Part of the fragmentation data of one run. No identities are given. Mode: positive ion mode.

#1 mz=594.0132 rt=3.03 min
102.066 (12) 124.080 (9) 133.085 (28) 166.090 (8) 177.112 (18) 343.163 (83) 344.170 (100) 345.173 (21)
468.247 (25) 469.252 (17)

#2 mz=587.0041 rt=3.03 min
102.066 (52) 133.084 (92) 144.074 (33) 146.093 (45) 166.087 (25) 177.110 (73) 343.162 (100) 393.209 (25)
406.209 (23) 437.235 (40)

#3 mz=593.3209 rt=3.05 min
133.082 (10) 343.157 (100) 344.165 (96) 345.171 (32) 346.172 (10) 468.239 (20) 469.247 (17) 470.254 (27)
591.300 (7) 593.319 (28)

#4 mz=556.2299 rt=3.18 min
145.060 (100) 175.074 (13) 177.034 (21) 218.064 (12) 249.093 (67) 250.096 (15) 251.109 (14) 274.109 (15)
292.138 (13) 377.151 (15)

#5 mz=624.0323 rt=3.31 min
331.952 (2) 393.969 (4) 455.986 (4) 475.992 (3) 477.988 (4) 540.004 (13) 541.008 (2) 558.015 (4)
622.029 (100) 624.031 (2)

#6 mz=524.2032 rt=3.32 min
145.060 (46) 216.112 (37) 218.064 (77) 236.073 (35) 237.080 (34) 246.146 (71) 249.093 (100) 274.125 (52)
292.137 (59) 377.152 (99)

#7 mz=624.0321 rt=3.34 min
331.953 (2) 393.970 (4) 455.986 (3) 475.991 (5) 477.988 (6) 540.005 (13) 541.008 (2) 558.015 (5)
622.028 (100) 624.032 (2)

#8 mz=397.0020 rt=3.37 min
130.016 (17) 168.055 (17) 169.063 (17) 204.032 (98) 205.036 (16) 206.029 (21) 220.026 (100) 222.025 (20)
267.994 (18) 269.989 (14)

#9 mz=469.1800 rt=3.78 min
133.064 (35) 134.066 (15) 241.085 (16) 272.141 (15) 292.066 (16) 313.216 (14) 317.065 (14) 319.120 (26)
382.011 (15) 469.179 (100)

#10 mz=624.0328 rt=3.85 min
393.970 (3) 413.975 (2) 415.972 (2) 455.985 (2) 475.993 (3) 477.988 (5) 540.005 (11) 558.016 (4)
622.029 (100) 624.032 (3)

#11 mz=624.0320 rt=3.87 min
393.970 (4) 415.972 (3) 455.986 (3) 475.991 (4) 477.988 (6) 540.005 (13) 541.008 (2) 558.014 (5)
622.029 (100) 624.033 (2)

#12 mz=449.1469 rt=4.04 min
151.016 (9) 163.015 (16) 175.015 (13) 295.196 (10) 331.126 (20) 337.023 (100) 338.028 (14) 393.085 (46)
394.093 (14) 412.092 (9)

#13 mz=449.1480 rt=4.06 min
151.015 (7) 163.013 (11) 175.015 (7) 227.050 (5) 239.048 (5) 260.992 (5) 337.022 (100) 338.025 (12)
393.084 (57) 394.086 (14)

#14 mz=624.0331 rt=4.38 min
331.953 (2) 393.970 (3) 413.976 (2) 455.987 (3) 475.992 (3) 477.989 (6) 540.006 (11) 558.014 (5)
622.029 (100) 624.033 (3)

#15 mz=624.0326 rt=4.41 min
331.954 (2) 393.970 (4) 415.971 (2) 455.987 (3) 475.992 (4) 477.989 (6) 540.005 (13) 558.015 (5)
622.029 (100) 624.031 (2)

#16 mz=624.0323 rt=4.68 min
331.953 (2) 393.970 (4) 455.986 (3) 475.993 (4) 477.988 (5) 540.004 (14) 558.015 (4) 622.029 (100)
624.032 (3)

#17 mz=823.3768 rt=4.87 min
409.173 (10) 410.176 (4) 437.193 (100) 438.194 (24) 439.196 (3) 453.184 (3)

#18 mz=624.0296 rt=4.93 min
331.953 (2) 393.969 (4) 413.975 (2) 455.983 (3) 475.991 (5) 477.984 (7) 540.002 (15) 558.011 (5)
622.025 (100) 624.028 (2)

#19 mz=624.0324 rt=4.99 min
331.953 (2) 393.969 (4) 413.977 (3) 455.987 (3) 475.993 (3) 477.988 (6) 540.005 (15) 558.015 (4)
622.029 (100) 624.032 (2)

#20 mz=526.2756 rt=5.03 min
109.100 (29) 129.054 (27) 155.106 (33) 157.049 (19) 157.086 (48) 171.101 (37) 185.119 (27) 199.094 (21)
229.144 (100) 230.144 (26)

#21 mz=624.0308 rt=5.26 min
331.953 (2) 393.970 (3) 415.972 (3) 455.987 (3) 475.992 (4) 477.988 (6) 540.005 (14) 558.014 (4)
622.029 (100) 624.031 (3)

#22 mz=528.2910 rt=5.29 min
109.102 (30) 116.046 (27) 129.053 (17) 143.070 (17) 155.106 (34) 157.086 (34) 180.139 (21) 229.143 (100)
257.173 (17) 352.152 (34)

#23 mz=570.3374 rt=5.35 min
159.075 (13) 171.100 (13) 184.074 (100) 185.079 (21) 210.091 (9) 239.090 (35) 282.291 (11) 313.270 (14)
339.220 (9) 412.212 (11)

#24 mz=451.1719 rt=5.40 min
186.055 (12) 204.952 (13) 272.161 (12) 277.973 (12) 279.865 (13) 282.277 (25) 311.257 (31) 359.244 (13)
361.101 (13) 451.169 (100)

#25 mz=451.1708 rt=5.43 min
140.066 (19) 175.075 (14) 184.067 (19) 251.121 (13) 285.083 (13) 311.265 (16) 335.661 (13) 378.724 (12)
449.321 (18) 451.174 (100)

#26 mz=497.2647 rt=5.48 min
120.965 (47) 164.008 (24) 184.075 (27) 228.976 (21) 313.272 (37) 337.205 (26) 337.275 (100) 359.251 (25)
457.226 (33) 473.195 (24)

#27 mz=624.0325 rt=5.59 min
393.971 (3) 413.975 (2) 415.971 (2) 455.987 (3) 475.993 (4) 477.988 (6) 540.005 (13) 558.016 (5)
622.028 (100) 624.033 (3)

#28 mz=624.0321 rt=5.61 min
331.954 (2) 393.970 (3) 413.976 (3) 455.987 (3) 475.993 (4) 477.988 (5) 540.005 (13) 558.015 (4)
622.029 (100) 624.032 (3)

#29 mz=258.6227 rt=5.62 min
118.919 (45) 136.930 (100) 138.923 (11) 154.939 (51) 167.071 (17) 172.953 (14) 174.945 (12) 192.958 (20)
199.092 (11) 210.965 (19)

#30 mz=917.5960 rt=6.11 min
266.282 (24) 284.295 (17) 339.289 (100) 340.292 (23) 420.285 (14) 438.295 (63) 439.299 (21) 462.297 (32)
480.306 (99) 481.309 (20)

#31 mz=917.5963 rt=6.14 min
266.283 (20) 339.288 (100) 340.292 (22) 419.252 (13) 420.281 (16) 438.297 (60) 439.300 (17) 462.297 (25)
480.306 (94) 481.310 (16)

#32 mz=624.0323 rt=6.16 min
393.970 (4) 413.976 (3) 455.987 (3) 475.994 (3) 477.989 (6) 540.005 (13) 558.016 (5) 622.029 (100)
624.032 (3)

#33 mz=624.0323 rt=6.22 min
393.969 (4) 415.971 (2) 455.986 (3) 475.993 (3) 477.988 (5) 540.005 (14) 541.007 (2) 558.015 (5)
622.028 (100) 624.032 (3)

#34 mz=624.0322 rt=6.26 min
393.971 (3) 415.970 (2) 455.986 (4) 475.992 (3) 477.989 (6) 540.005 (13) 558.014 (5) 622.029 (100)
624.032 (3)

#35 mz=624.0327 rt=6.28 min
393.970 (3) 413.975 (2) 415.972 (2) 455.985 (3) 475.992 (4) 477.989 (5) 540.005 (13) 558.015 (5)
622.028 (100) 624.033 (3)

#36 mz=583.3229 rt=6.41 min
98.983 (19) 155.008 (100) 184.072 (61) 185.075 (19) 317.059 (25) 317.214 (15) 341.303 (25) 342.306 (22)
540.003 (15) 558.011 (23)

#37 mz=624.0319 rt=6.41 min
289.943 (2) 393.970 (4) 455.986 (2) 475.993 (4) 477.988 (5) 540.005 (12) 541.006 (2) 558.015 (5)
622.029 (100) 624.034 (3)

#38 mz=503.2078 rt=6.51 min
133.083 (11) 184.071 (39) 203.186 (11) 240.097 (15) 247.240 (11) 265.256 (22) 308.290 (14) 365.245 (10)
367.283 (100) 446.109 (11)

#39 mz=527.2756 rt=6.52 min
120.965 (25) 155.010 (18) 164.009 (30) 227.201 (29) 341.304 (100) 342.307 (36) 354.299 (16) 367.283 (60)
441.236 (21) 487.245 (20)

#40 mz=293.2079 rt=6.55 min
117.958 (15) 157.890 (12) 161.095 (100) 162.100 (17) 163.949 (12) 179.110 (14) 181.113 (15) 191.149 (11)
203.174 (12) 213.163 (15)

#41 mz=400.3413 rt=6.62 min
117.959 (14) 163.017 (17) 166.076 (20) 239.236 (26) 295.193 (15) 313.201 (22) 321.209 (17) 339.222 (21)
341.268 (21) 400.343 (100)

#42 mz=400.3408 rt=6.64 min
95.085 (22) 115.961 (21) 184.074 (21) 313.208 (24) 321.206 (39) 339.217 (37) 340.216 (22) 341.267 (32)
357.232 (21) 400.342 (100)

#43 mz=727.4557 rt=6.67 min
135.115 (10) 142.084 (4) 184.075 (7) 185.076 (6) 248.206 (4) 338.277 (4) 391.255 (5) 421.091 (4)
436.106 (4) 727.458 (100)

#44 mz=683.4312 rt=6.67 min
104.104 (4) 140.066 (3) 184.074 (20) 215.091 (4) 251.162 (4) 274.145 (4) 307.703 (4) 365.701 (4)
391.231 (6) 683.431 (100)

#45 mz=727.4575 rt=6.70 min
169.029 (4) 177.115 (5) 184.074 (19) 289.277 (4) 293.301 (4) 337.271 (5) 339.287 (8) 340.291 (6)
543.250 (4) 727.457 (100)

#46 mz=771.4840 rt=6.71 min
153.052 (10) 171.067 (8) 184.073 (74) 184.102 (8) 339.295 (12) 511.074 (8) 627.517 (9) 629.553 (8)
629.568 (8) 771.484 (100)

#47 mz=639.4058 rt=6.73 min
109.101 (3) 184.073 (15) 185.076 (3) 247.202 (4) 335.120 (5) 341.304 (3) 459.216 (3) 459.304 (4)
553.287 (4) 639.406 (100)

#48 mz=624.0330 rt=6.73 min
331.955 (2) 393.968 (4) 415.973 (2) 455.986 (3) 475.991 (3) 477.988 (6) 540.006 (13) 558.015 (4)
622.029 (100) 624.033 (3)

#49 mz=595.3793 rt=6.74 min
110.031 (3) 170.090 (3) 184.072 (16) 243.123 (3) 299.175 (3) 303.156 (3) 455.376 (5) 459.241 (3)
509.273 (5) 595.380 (100)

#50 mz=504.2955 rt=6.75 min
120.964 (9) 184.072 (9) 194.997 (15) 341.298 (33) 381.294 (8) 443.245 (15) 444.248 (8) 461.255 (100)
462.256 (13) 504.298 (12)

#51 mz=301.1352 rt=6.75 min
118.917 (27) 133.972 (12) 136.929 (100) 154.938 (43) 162.942 (19) 180.950 (12) 187.119 (15) 192.952 (27)
210.962 (28) 301.132 (13)

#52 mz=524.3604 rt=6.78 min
104.104 (20) 124.998 (6) 166.058 (3) 184.070 (100) 185.072 (6) 258.106 (4) 341.297 (7) 506.350 (5)
507.354 (2) 524.361 (23)

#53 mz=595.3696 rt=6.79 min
142.060 (2) 155.062 (2) 177.093 (2) 184.070 (5) 200.097 (2) 243.114 (2) 301.134 (2) 317.108 (3)
509.263 (2) 595.370 (100)

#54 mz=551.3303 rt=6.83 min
155.005 (3) 170.084 (2) 173.011 (2) 184.065 (4) 315.175 (2) 367.303 (10) 368.305 (2) 380.299 (2)
465.227 (3) 551.330 (100)

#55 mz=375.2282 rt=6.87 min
93.877 (5) 138.979 (5) 178.990 (4) 184.068 (6) 227.047 (10) 229.055 (4) 245.054 (6) 249.099 (5)
347.196 (5) 375.227 (100)

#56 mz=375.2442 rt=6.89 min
127.033 (5) 185.088 (6) 189.042 (5) 227.057 (16) 245.067 (7) 249.101 (11) 300.161 (5) 308.134 (6)
313.198 (6) 375.243 (100)

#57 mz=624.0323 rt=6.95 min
393.969 (3) 413.977 (3) 455.988 (2) 475.993 (3) 477.989 (5) 540.005 (14) 558.015 (5) 622.028 (100)
624.033 (3)

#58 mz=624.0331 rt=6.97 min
393.969 (3) 413.975 (2) 455.988 (3) 475.993 (3) 477.988 (6) 540.005 (13) 558.016 (4) 622.028 (100)
624.033 (3)

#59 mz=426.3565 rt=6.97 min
144.102 (32) 158.963 (17) 170.991 (17) 184.075 (18) 193.036 (16) 252.973 (15) 295.893 (16) 339.219 (20)
341.682 (18) 426.358 (100)

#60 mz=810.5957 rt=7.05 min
146.980 (10) 184.073 (100) 185.076 (8) 186.082 (4) 510.294 (4) 603.535 (6) 625.517 (10) 749.508 (9)
808.580 (9) 810.592 (11)

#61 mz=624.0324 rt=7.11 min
393.970 (4) 413.977 (2) 455.988 (2) 475.993 (3) 477.989 (5) 540.005 (15) 558.016 (5) 622.029 (100)
624.032 (3)

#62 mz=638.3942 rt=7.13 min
124.997 (5) 184.070 (100) 185.072 (13) 336.111 (5) 339.211 (13) 341.294 (4) 357.224 (6) 375.229 (5)
505.360 (5) 636.412 (5)

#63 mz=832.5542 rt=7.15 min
104.105 (5) 128.066 (4) 184.071 (100) 185.073 (12) 649.534 (5) 714.452 (5) 720.886 (4) 814.536 (4)
815.552 (5) 832.556 (12)

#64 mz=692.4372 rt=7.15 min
130.957 (6) 184.070 (100) 185.073 (14) 199.022 (6) 229.137 (6) 237.155 (5) 255.159 (5) 478.326 (7)
504.342 (9) 513.346 (9)

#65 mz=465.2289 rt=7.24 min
212.148 (6) 294.310 (13) 306.009 (6) 309.116 (7) 312.323 (11) 350.277 (7) 409.170 (19) 410.172 (7)
463.293 (10) 465.227 (100)

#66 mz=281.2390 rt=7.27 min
95.082 (14) 107.079 (13) 121.023 (19) 124.054 (8) 131.098 (8) 149.019 (100) 150.022 (15) 151.033 (8)
156.885 (12) 205.188 (8)

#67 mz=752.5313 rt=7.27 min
119.080 (29) 131.084 (17) 184.068 (100) 361.263 (77) 362.271 (24) 365.284 (20) 389.298 (28) 392.283 (17)
539.908 (18) 697.448 (20)

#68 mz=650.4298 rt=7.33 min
124.999 (8) 125.134 (4) 152.065 (7) 184.071 (100) 185.074 (8) 283.145 (6) 341.301 (6) 350.260 (6)
467.362 (15) 650.427 (10)

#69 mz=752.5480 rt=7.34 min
119.081 (22) 146.979 (19) 184.070 (100) 201.162 (19) 224.102 (15) 349.271 (15) 361.265 (68) 362.279 (16)
389.301 (20) 453.291 (16)

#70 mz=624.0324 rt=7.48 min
393.971 (4) 413.975 (3) 415.971 (2) 455.987 (3) 475.991 (4) 477.989 (6) 540.005 (14) 558.016 (4)
622.029 (100) 624.032 (2)

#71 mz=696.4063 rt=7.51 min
125.095 (19) 171.103 (10) 184.072 (30) 189.112 (10) 227.124 (22) 245.140 (9) 341.309 (23) 511.398 (100)
512.402 (33) 512.467 (9)

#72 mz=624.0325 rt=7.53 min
393.970 (3) 413.976 (3) 415.972 (2) 455.987 (2) 475.990 (2) 477.988 (5) 540.004 (14) 558.016 (4)
622.029 (100) 624.033 (3)

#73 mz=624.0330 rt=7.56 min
393.969 (4) 413.975 (3) 415.971 (3) 455.988 (4) 475.993 (4) 477.989 (5) 540.005 (16) 558.014 (5)
622.029 (100) 624.032 (3)

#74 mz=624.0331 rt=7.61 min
331.953 (2) 393.970 (4) 413.976 (3) 455.988 (3) 475.991 (3) 477.988 (6) 540.005 (14) 558.015 (6)
622.029 (100) 624.033 (3)

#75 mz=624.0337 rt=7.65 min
331.954 (3) 393.969 (5) 455.986 (4) 475.994 (5) 477.989 (7) 540.006 (16) 541.005 (3) 558.015 (5)
622.029 (100) 624.034 (3)

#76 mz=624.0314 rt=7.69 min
393.971 (4) 415.973 (2) 455.986 (3) 475.993 (4) 477.988 (6) 540.005 (13) 541.009 (3) 558.016 (5)
622.028 (100) 624.035 (3)

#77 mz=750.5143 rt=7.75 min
184.070 (100) 185.080 (21) 229.140 (36) 307.294 (28) 351.247 (24) 361.270 (56) 362.269 (40) 369.261 (24)
392.281 (31) 607.545 (18)

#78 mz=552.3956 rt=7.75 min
95.085 (7) 106.847 (7) 131.087 (7) 183.080 (7) 184.071 (100) 194.911 (8) 272.952 (8) 339.212 (8)
478.329 (10) 505.321 (8)

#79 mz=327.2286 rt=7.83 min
48.963 (30) 109.101 (35) 158.986 (34) 186.222 (97) 196.108 (28) 208.134 (29) 233.900 (29) 234.881 (29)
312.049 (31) 327.233 (100)

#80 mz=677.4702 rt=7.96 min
86.097 (9) 135.118 (8) 155.006 (8) 184.070 (88) 186.943 (7) 313.270 (8) 341.306 (10) 413.137 (8)
648.384 (7) 677.471 (100)

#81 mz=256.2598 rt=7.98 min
102.091 (9) 105.073 (5) 115.962 (11) 143.086 (5) 147.118 (5) 156.888 (7) 172.169 (5) 233.897 (9)
238.246 (6) 256.260 (100)

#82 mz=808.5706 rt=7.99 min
146.980 (27) 184.071 (100) 185.074 (6) 603.525 (12) 604.523 (4) 625.505 (11) 626.511 (11) 749.496 (11)
750.501 (6) 808.570 (18)

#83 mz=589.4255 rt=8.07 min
92.126 (12) 145.086 (12) 184.072 (13) 224.920 (11) 231.073 (14) 293.032 (13) 425.741 (11) 467.275 (11)
506.357 (13) 589.427 (100)

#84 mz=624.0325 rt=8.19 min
393.972 (4) 413.976 (3) 415.971 (3) 455.985 (3) 475.993 (4) 477.989 (7) 540.005 (14) 558.015 (6)
622.029 (100) 624.031 (3)

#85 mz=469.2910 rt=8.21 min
102.088 (5) 161.116 (5) 205.034 (5) 241.974 (5) 278.858 (5) 307.112 (5) 343.222 (47) 344.228 (12)
427.318 (5) 469.292 (100)

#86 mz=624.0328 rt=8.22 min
331.952 (3) 393.970 (4) 413.976 (2) 455.987 (3) 475.991 (4) 477.988 (5) 540.005 (14) 558.016 (4)
622.029 (100) 624.034 (3)

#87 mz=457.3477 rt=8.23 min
55.940 (5) 136.928 (8) 179.113 (6) 184.071 (12) 197.997 (6) 203.024 (5) 285.053 (5) 313.223 (6)
354.177 (6) 457.351 (100)

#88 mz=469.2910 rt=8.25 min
72.963 (9) 124.995 (9) 140.068 (10) 142.162 (8) 180.995 (8) 285.963 (8) 332.189 (9) 343.223 (55)
344.227 (18) 469.293 (100)

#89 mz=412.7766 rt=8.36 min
125.000 (38) 163.015 (25) 184.072 (25) 319.194 (79) 321.204 (14) 337.203 (100) 338.207 (28) 339.220 (40)
340.224 (14) 355.218 (14)

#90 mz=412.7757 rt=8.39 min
124.999 (21) 147.113 (17) 163.014 (20) 184.074 (22) 319.194 (100) 320.198 (23) 337.204 (98) 338.210 (28)
339.221 (19) 347.217 (19)

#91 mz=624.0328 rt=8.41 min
393.971 (3) 413.976 (2) 455.985 (3) 475.991 (3) 477.988 (5) 540.005 (14) 558.016 (5) 622.029 (100)
624.033 (3)

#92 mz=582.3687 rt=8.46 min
106.048 (10) 155.007 (18) 173.017 (29) 364.987 (7) 393.082 (9) 397.363 (100) 398.367 (42) 410.357 (12)
411.372 (7) 479.330 (8)

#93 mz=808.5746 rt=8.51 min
146.980 (45) 184.072 (100) 185.076 (3) 603.529 (10) 604.535 (5) 625.512 (26) 626.513 (17) 749.500 (25)
750.505 (11) 808.574 (34)

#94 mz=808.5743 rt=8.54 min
146.980 (41) 184.072 (100) 603.530 (13) 625.509 (29) 626.514 (12) 627.522 (4) 749.500 (18) 750.505 (12)
751.503 (4) 808.577 (32)

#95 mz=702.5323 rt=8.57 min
124.997 (14) 184.070 (100) 279.263 (12) 313.271 (34) 339.284 (72) 340.288 (21) 364.256 (13) 507.358 (13)
564.530 (13) 641.363 (16)

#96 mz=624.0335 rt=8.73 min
393.972 (3) 413.978 (2) 455.988 (3) 475.992 (4) 477.990 (6) 540.006 (13) 541.006 (3) 558.017 (5)
622.029 (100) 624.035 (2)

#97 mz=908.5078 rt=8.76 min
184.073 (64) 185.077 (16) 283.019 (13) 305.980 (100) 306.986 (23) 337.277 (31) 504.345 (13) 603.542 (13)
605.548 (14) 908.512 (21)

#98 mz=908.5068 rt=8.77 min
104.105 (25) 184.071 (47) 283.016 (44) 284.998 (16) 305.979 (100) 306.984 (17) 337.274 (31) 338.270 (20)
629.552 (16) 908.507 (31)

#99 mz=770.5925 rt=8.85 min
109.100 (7) 184.074 (100) 185.082 (7) 186.078 (7) 204.084 (8) 538.514 (7) 556.530 (8) 627.538 (13)
629.553 (20) 630.551 (15)

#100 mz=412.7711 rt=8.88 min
124.998 (40) 180.952 (27) 184.071 (36) 319.188 (100) 320.197 (31) 321.196 (33) 323.216 (25) 337.199 (85)
338.203 (33) 341.231 (24)

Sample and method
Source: Homo sapiens
MS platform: maXis
Preparation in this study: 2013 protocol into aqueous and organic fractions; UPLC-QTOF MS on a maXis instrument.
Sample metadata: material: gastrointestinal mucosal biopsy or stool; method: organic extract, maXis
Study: Human dataset
